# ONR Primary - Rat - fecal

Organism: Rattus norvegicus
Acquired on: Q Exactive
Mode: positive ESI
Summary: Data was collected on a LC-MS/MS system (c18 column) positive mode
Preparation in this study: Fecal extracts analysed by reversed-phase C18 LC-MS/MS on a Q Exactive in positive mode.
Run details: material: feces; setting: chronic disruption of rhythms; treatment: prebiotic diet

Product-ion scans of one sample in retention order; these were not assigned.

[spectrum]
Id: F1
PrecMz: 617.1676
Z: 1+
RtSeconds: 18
Ion m/z,I
85.029,5.8
98.975,8.8
158.997,8.8
170.997,6.9
173.012,6.8
185.012,8.9
194.997,5.1
203.024,6.5
291.039,6.2
293.055,48.6
309.050,5.7
311.065,40.1
454.097,8.5
617.168,100.0

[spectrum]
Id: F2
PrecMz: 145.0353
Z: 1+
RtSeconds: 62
Ion m/z,I
71.952,2.0
72.081,3.9
84.960,100.0
86.096,1.7
97.008,2.0
98.060,4.2
102.970,12.6
104.009,1.8
118.066,2.2
120.981,6.4
121.966,14.8
122.019,73.8
126.956,2.4
145.035,1.7

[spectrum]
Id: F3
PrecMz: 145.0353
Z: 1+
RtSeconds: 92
Ion m/z,I
51.918,1.0
72.081,5.3
84.960,56.8
85.963,2.9
97.008,3.1
102.970,8.4
104.009,2.1
116.999,1.3
121.966,12.8
122.019,100.0
126.956,2.3

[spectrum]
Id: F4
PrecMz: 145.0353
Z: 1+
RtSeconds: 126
Ion m/z,I
56.965,1.8
62.930,2.1
72.081,1.7
84.960,100.0
85.963,1.9
86.097,1.2
97.008,4.0
100.112,1.1
102.970,12.9
104.009,1.4
120.981,3.8
121.966,12.7
122.019,70.0
145.036,1.3

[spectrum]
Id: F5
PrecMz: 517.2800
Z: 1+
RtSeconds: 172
Ion m/z,I
75.873,66.9
78.931,67.3
86.097,100.0
180.807,74.9
449.035,73.9

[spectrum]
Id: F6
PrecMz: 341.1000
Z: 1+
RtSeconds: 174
Ion m/z,I
91.997,6.7
134.081,9.2
139.171,7.2
182.050,79.2
208.029,100.0
281.081,7.4
294.152,11.1

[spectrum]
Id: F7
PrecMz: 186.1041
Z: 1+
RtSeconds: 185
Ion m/z,I
56.050,2.4
77.053,2.0
84.960,21.9
88.022,15.1
100.874,2.1
102.971,3.4
116.997,2.5
163.003,2.7
167.047,2.5
168.138,13.4
186.104,100.0

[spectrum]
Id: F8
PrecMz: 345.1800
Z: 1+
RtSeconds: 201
Ion m/z,I
59.988,3.9
91.911,6.5
105.070,4.6
178.085,9.1
190.085,26.9
195.987,5.3
202.084,11.1
299.081,5.4
303.959,5.0
327.168,100.0
345.175,65.6

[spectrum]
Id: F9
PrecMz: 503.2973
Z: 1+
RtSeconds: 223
Ion m/z,I
54.940,2.6
95.947,2.6
103.127,3.1
209.105,6.1
304.267,2.9
313.169,3.1
333.185,4.5
352.166,3.3
434.324,4.0
485.290,16.2
503.295,100.0

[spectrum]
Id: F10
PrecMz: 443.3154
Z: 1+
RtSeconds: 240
Ion m/z,I
69.070,27.6
81.070,29.8
95.085,40.6
107.086,32.5
109.102,23.1
119.086,11.7
121.101,29.1
123.117,25.1
247.169,12.2
275.167,17.9
277.181,47.8
407.300,11.1
425.306,29.6
443.320,100.0

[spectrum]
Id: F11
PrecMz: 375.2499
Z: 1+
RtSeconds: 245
Ion m/z,I
93.070,6.4
159.118,6.8
356.267,7.5
357.168,24.0
357.207,8.3
375.253,100.0

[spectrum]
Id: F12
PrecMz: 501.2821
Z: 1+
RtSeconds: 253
Ion m/z,I
55.893,2.4
84.878,3.4
407.347,3.3
412.719,3.5
501.284,100.0

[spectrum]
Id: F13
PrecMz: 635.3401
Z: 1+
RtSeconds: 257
Ion m/z,I
118.887,1.8
140.068,3.7
148.073,18.9
178.843,1.8
202.084,40.7
204.063,15.9
206.079,17.1
236.939,2.1
252.147,2.0
269.278,2.3
327.168,15.0
331.163,100.0
332.165,11.4
474.768,2.0

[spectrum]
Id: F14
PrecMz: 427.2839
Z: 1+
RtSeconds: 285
Ion m/z,I
81.070,15.9
93.070,18.5
97.101,16.2
107.086,18.5
109.101,36.1
145.101,15.1
283.169,42.0
285.185,28.7
315.195,21.9
355.264,27.5
381.279,30.4
391.262,18.0
409.273,57.7
427.281,100.0

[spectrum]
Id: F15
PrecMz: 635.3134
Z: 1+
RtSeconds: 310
Ion m/z,I
164.047,5.0
180.102,6.1
206.049,4.2
224.059,22.1
242.070,6.5
331.136,16.6
343.140,10.5
349.144,100.0
350.149,8.6
367.154,26.4
385.144,8.7
456.215,9.0
510.227,11.5
635.322,3.9

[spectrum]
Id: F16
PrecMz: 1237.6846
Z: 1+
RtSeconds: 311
Ion m/z,I
91.909,3.4
91.914,6.3
148.073,20.9
202.084,82.9
212.066,20.4
224.066,100.0
225.070,3.7
315.168,94.6
316.171,3.7
327.168,15.9
337.149,71.6
349.151,6.4
619.350,3.4
641.329,4.8

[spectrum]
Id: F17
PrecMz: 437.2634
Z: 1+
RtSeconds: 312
Ion m/z,I
69.070,1.2
107.966,1.7
109.101,1.4
121.101,1.6
152.184,1.2
280.750,1.3
429.896,1.6
437.264,100.0

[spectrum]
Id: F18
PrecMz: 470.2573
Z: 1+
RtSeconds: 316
Ion m/z,I
64.936,2.5
80.948,5.5
107.085,3.6
133.101,3.4
145.102,4.2
149.096,4.0
173.133,3.1
174.999,3.1
429.229,31.4
447.241,100.0
448.245,15.5

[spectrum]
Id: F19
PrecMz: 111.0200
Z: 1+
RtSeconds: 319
Ion m/z,I
56.965,3.1
60.045,2.9
69.070,3.4
70.066,2.7
70.942,4.0
77.013,2.7
77.999,13.9
87.004,100.0
88.004,32.8
88.023,5.8
89.002,5.0
90.948,3.0
96.009,17.3
97.010,25.2

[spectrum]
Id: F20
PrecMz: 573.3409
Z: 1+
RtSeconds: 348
Ion m/z,I
146.058,20.1
148.073,25.3
184.073,3.5
202.084,100.0
203.087,5.4
281.163,4.4
315.168,57.5
316.172,4.6
323.172,1.0
327.168,24.1
328.171,2.3
437.262,6.6
573.340,8.7

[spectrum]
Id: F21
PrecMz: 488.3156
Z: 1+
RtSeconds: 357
Ion m/z,I
80.948,6.8
90.977,8.0
91.913,5.3
113.005,4.5
118.040,4.0
165.092,4.0
188.118,4.4
213.854,4.6
227.041,4.1
243.205,4.1
276.764,3.9
488.315,100.0

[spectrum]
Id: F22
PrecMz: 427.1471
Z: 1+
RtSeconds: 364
Ion m/z,I
81.070,1.7
91.913,1.9
107.085,2.5
109.101,1.8
135.117,2.2
149.096,42.0
309.023,2.4
359.160,100.0
360.163,10.2
409.313,1.9

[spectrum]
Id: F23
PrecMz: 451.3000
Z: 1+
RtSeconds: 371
Ion m/z,I
62.010,6.2
115.037,27.5
397.310,26.8
398.312,8.1
427.339,7.5
451.303,100.0

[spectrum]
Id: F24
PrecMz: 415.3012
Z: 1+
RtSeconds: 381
Ion m/z,I
80.948,1.3
81.070,1.6
95.085,1.7
105.070,1.0
115.037,35.6
133.101,1.3
147.116,1.4
159.116,0.9
161.132,1.0
241.194,1.0
323.256,1.8
397.311,4.1
398.315,1.1
415.303,100.0

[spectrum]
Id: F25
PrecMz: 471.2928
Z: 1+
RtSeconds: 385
Ion m/z,I
118.996,3.7
140.942,4.4
150.878,3.8
330.007,4.4
471.290,100.0

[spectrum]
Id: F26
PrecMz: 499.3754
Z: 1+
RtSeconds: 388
Ion m/z,I
64.925,2.3
90.977,18.2
128.999,2.8
141.931,2.9
158.964,4.2
167.045,2.5
329.246,11.9
347.256,11.1
489.571,3.0
499.381,100.0

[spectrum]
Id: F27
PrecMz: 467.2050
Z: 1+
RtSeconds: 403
Ion m/z,I
53.906,5.8
62.982,9.4
64.978,5.9
90.977,6.7
194.935,9.1
198.965,55.4
242.954,13.6
264.138,6.9
311.090,33.8
355.081,34.3
467.204,100.0

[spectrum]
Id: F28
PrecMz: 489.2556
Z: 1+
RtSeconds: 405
Ion m/z,I
82.945,6.4
90.977,24.1
206.123,3.6
231.761,3.6
410.949,4.1
421.269,100.0
422.274,7.2
489.256,14.1

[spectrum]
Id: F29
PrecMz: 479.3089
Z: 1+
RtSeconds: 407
Ion m/z,I
63.975,4.7
72.894,4.1
80.948,18.5
115.036,20.9
174.838,4.6
194.784,5.0
281.116,6.3
284.824,6.1
412.163,5.1
479.310,100.0

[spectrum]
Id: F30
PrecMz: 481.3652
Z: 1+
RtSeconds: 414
Ion m/z,I
55.986,5.3
81.954,6.4
219.151,7.1
345.202,9.2
345.239,12.4
441.335,100.0

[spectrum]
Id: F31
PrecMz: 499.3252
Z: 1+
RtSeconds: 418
Ion m/z,I
90.977,7.7
91.915,3.3
158.965,4.2
194.053,3.2
347.254,3.9
398.065,3.8
499.318,100.0

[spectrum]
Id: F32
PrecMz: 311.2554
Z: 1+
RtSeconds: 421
Ion m/z,I
53.060,5.8
80.890,5.9
94.017,6.8
109.101,7.8
123.091,6.7
133.950,6.6
220.065,6.5
292.262,10.8
293.267,9.2
299.015,6.5
311.255,100.0

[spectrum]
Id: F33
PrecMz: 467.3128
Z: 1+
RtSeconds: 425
Ion m/z,I
64.978,10.8
149.132,6.0
186.791,5.6
194.935,6.4
200.138,5.5
201.917,6.0
262.923,13.3
341.204,6.1
367.261,36.8
368.263,11.0
413.340,7.4
457.401,6.2
467.306,100.0

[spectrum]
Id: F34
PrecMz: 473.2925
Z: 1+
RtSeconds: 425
Ion m/z,I
64.978,28.0
77.944,2.7
187.112,100.0
200.952,28.2
209.024,4.1
286.905,3.7
315.196,4.3
374.127,3.8

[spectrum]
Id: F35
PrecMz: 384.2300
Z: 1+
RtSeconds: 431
Ion m/z,I
186.065,7.5
192.121,4.1
221.151,65.4
241.850,3.4
294.041,3.3
324.759,4.0
343.221,6.4
384.227,100.0

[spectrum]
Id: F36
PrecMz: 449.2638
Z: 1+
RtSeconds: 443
Ion m/z,I
258.094,3.6
299.195,36.7
302.011,3.9
438.374,3.2
449.264,100.0

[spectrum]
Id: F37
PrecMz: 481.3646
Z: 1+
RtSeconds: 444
Ion m/z,I
55.012,1.3
76.055,1.5
91.913,2.3
148.099,1.9
191.106,9.7
329.245,13.2
373.327,1.9
381.280,6.8
382.282,1.9
439.323,1.9
440.322,3.6
481.370,100.0

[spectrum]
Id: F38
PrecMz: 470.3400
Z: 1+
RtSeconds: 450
Ion m/z,I
83.064,3.8
91.976,3.5
211.176,4.4
213.015,3.9
214.772,3.7
269.054,3.9
307.225,14.6
316.699,3.7
321.277,34.2
369.279,4.3
404.054,3.9
470.338,100.0

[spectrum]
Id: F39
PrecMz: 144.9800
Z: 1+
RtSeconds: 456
Ion m/z,I
62.929,18.3
100.112,1.3
103.956,11.5
121.966,100.0
122.970,1.0
144.982,4.4

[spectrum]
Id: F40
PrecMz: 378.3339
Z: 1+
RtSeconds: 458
Ion m/z,I
57.966,4.1
157.887,5.0
184.888,20.4
273.994,4.5
288.725,4.7
328.184,5.2
378.335,100.0

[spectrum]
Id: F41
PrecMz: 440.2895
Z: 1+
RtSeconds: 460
Ion m/z,I
81.070,7.7
90.977,9.1
95.086,19.5
109.101,6.9
158.965,6.7
182.980,5.3
186.065,6.5
277.215,8.0
428.315,6.0
440.289,100.0

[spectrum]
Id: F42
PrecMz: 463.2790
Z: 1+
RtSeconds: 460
Ion m/z,I
128.170,6.3
299.196,39.3
443.027,6.2
463.281,100.0

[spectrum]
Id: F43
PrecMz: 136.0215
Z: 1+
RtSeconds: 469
Ion m/z,I
67.055,4.9
70.942,4.5
71.030,4.3
81.070,5.6
91.054,3.6
93.070,8.5
95.086,4.2
103.048,4.5
107.086,8.2
109.076,6.2
136.022,100.0

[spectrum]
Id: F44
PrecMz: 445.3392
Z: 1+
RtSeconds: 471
Ion m/z,I
90.977,13.9
125.884,4.7
127.085,3.2
165.091,87.4
166.094,4.1
335.909,4.2
385.094,4.0
445.340,100.0

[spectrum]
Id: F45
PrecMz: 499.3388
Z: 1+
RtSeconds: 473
Ion m/z,I
83.059,1.6
90.977,22.1
94.990,1.8
148.899,1.8
158.964,12.9
167.054,2.2
226.952,14.8
262.969,1.9
499.339,100.0

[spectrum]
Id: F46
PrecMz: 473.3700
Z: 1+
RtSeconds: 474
Ion m/z,I
50.919,4.0
64.978,100.0
90.977,34.4
123.117,13.0
135.115,5.8
141.073,5.7
147.153,5.6
158.966,8.2
200.952,81.8
213.077,5.7
345.817,5.9
425.365,7.0

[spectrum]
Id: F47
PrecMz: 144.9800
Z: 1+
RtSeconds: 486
Ion m/z,I
62.930,19.6
100.112,1.2
103.956,12.0
121.966,100.0
122.970,1.0
144.982,5.1

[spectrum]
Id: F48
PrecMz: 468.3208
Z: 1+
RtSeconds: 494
Ion m/z,I
91.911,2.2
110.009,2.0
165.977,1.9
172.050,7.3
173.058,2.1
244.727,2.2
260.062,1.9
273.707,1.7
319.261,19.0
468.321,100.0

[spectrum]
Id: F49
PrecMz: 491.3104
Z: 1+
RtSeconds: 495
Ion m/z,I
51.941,2.3
78.018,2.7
90.977,3.4
91.911,3.1
222.119,3.1
234.283,3.4
341.244,33.3
440.753,3.0
454.513,3.0
491.310,100.0

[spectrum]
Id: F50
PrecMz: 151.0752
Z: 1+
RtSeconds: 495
Ion m/z,I
77.999,3.6
78.999,4.5
87.004,49.4
88.004,100.0
95.086,11.7
96.009,4.8
97.010,46.4
111.021,16.7
113.964,18.8
115.964,17.9
131.974,7.6
133.975,12.2
138.980,5.7
151.075,39.8

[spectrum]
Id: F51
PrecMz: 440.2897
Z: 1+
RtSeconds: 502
Ion m/z,I
90.977,10.1
146.092,2.2
172.050,13.3
213.088,2.7
291.229,29.5
367.381,2.5
440.288,100.0

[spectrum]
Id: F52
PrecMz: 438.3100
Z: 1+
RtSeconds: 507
Ion m/z,I
54.923,3.8
181.804,5.3
189.794,5.1
249.211,5.2
263.301,4.6
289.250,39.1
290.251,5.8
303.266,9.8
354.044,5.7
408.841,5.7
438.311,100.0

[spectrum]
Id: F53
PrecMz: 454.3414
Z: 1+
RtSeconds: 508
Ion m/z,I
90.977,0.7
91.910,0.8
91.915,0.7
132.859,0.7
152.043,0.6
172.050,14.1
213.089,1.3
305.281,9.1
306.285,0.8
418.773,0.7
454.342,100.0

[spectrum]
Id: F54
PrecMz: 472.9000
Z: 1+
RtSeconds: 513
Ion m/z,I
64.978,100.0
90.977,12.2
107.862,3.1
184.889,5.8
200.952,71.0

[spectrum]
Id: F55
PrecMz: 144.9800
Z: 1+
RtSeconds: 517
Ion m/z,I
62.929,19.1
100.112,1.5
103.956,12.1
121.966,100.0
122.970,1.4
144.982,6.0

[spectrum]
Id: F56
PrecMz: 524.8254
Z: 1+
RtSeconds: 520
Ion m/z,I
74.884,4.8
135.042,4.5
184.889,100.0
185.890,5.7
252.876,58.8
320.863,38.3
350.934,5.3

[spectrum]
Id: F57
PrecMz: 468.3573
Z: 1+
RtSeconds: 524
Ion m/z,I
145.054,1.9
184.889,2.2
186.065,11.9
305.102,2.1
305.280,8.1
324.355,1.9
447.778,2.0
468.357,100.0

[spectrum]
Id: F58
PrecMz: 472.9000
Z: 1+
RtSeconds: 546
Ion m/z,I
58.893,2.8
64.978,100.0
90.977,4.7
96.894,2.8
100.114,3.2
177.141,3.5
184.889,11.5
200.952,76.3
207.984,3.4

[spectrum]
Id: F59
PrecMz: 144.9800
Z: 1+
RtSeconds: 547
Ion m/z,I
62.930,19.3
100.112,1.3
103.956,12.7
121.966,100.0
122.970,1.7
131.962,1.0
144.982,5.3

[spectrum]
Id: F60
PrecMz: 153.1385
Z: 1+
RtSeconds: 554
Ion m/z,I
51.002,2.0
74.940,2.2
78.993,2.8
88.004,15.7
89.002,40.7
90.001,5.6
97.010,5.0
98.007,19.2
100.014,12.1
101.011,2.6
117.959,5.7
140.975,3.5
153.139,100.0
